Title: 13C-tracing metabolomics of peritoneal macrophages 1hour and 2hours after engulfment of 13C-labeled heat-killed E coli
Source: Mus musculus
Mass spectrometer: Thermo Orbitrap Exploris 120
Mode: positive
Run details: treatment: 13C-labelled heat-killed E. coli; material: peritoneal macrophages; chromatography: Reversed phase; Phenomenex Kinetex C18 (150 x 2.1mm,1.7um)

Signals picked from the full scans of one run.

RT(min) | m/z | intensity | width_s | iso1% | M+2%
2.11 | 449.760 | 6.8e4 | 2 | - | -
2.11 | 593.406 | 6.6e4 | 1 | - | -
2.11 | 462.249 | 1.9e5 | 2 | - | -
2.11 | 714.494 | 1.6e5 | 1 | - | -
2.11 | 554.273 | 9.4e4 | 3 | - | -
2.11 | 161.082 | 8.8e4 | 4 | - | -
2.11 | 353.294 | 7.6e4 | 3 | - | -
2.11 | 832.506 | 6.6e4 | 1 | - | -
2.11 | 169.122 | 5.8e4 | 2 | - | -
2.12 | 531.274 | 7.2e5 | 1 | 33 | -
2.12 | 444.369 | 6.1e5 | 2 | 33 | -
2.12 | 140.082 | 6.0e5 | 4 | - | -
2.12 | 397.201 | 5.9e5 | 2 | 33 | -
2.12 | 119.085 | 5.1e5 | 2 | - | -
2.12 | 299.149 | 4.1e5 | 2 | - | -
2.12 | 87.092 | 4.0e5 | 2 | - | -
2.12 | 94.050 | 3.1e5 | 1 | - | -
2.12 | 135.081 | 3.0e5 | 1 | - | -
2.12 | 115.050 | 2.8e5 | 1 | - | -
2.12 | 119.085 | 2.7e5 | 3 | - | -
2.12 | 505.181 | 2.7e5 | 3 | 29 | -
2.12 | 255.582 | 2.4e5 | 2 | - | -
2.12 | 422.324 | 2.3e5 | 2 | - | -
2.12 | 667.469 | 2.1e5 | 2 | 63 | -
2.12 | 256.582 | 1.9e5 | 2 | - | -
2.12 | 94.712 | 1.7e5 | 2 | - | -
2.12 | 94.161 | 1.6e5 | 1 | - | -
2.12 | 138.103 | 1.6e5 | 2 | - | -
2.12 | 103.803 | 1.5e5 | 2 | - | -
2.12 | 172.170 | 1.5e5 | 3 | - | -
2.12 | 444.238 | 1.2e5 | 2 | - | -
2.12 | 731.607 | 1.1e5 | 17 | - | -
2.12 | 571.393 | 1.1e5 | 2 | - | -
2.12 | 527.275 | 1.0e5 | 3 | - | -
2.12 | 235.133 | 1.0e5 | 1 | - | -
2.12 | 119.086 | 1.0e5 | 6 | - | -
2.12 | 235.069 | 1.0e5 | 2 | - | -
2.12 | 135.079 | 9.3e4 | 2 | - | -
2.12 | 544.364 | 9.1e4 | 2 | - | -
2.12 | 151.112 | 8.7e4 | 3 | - | -
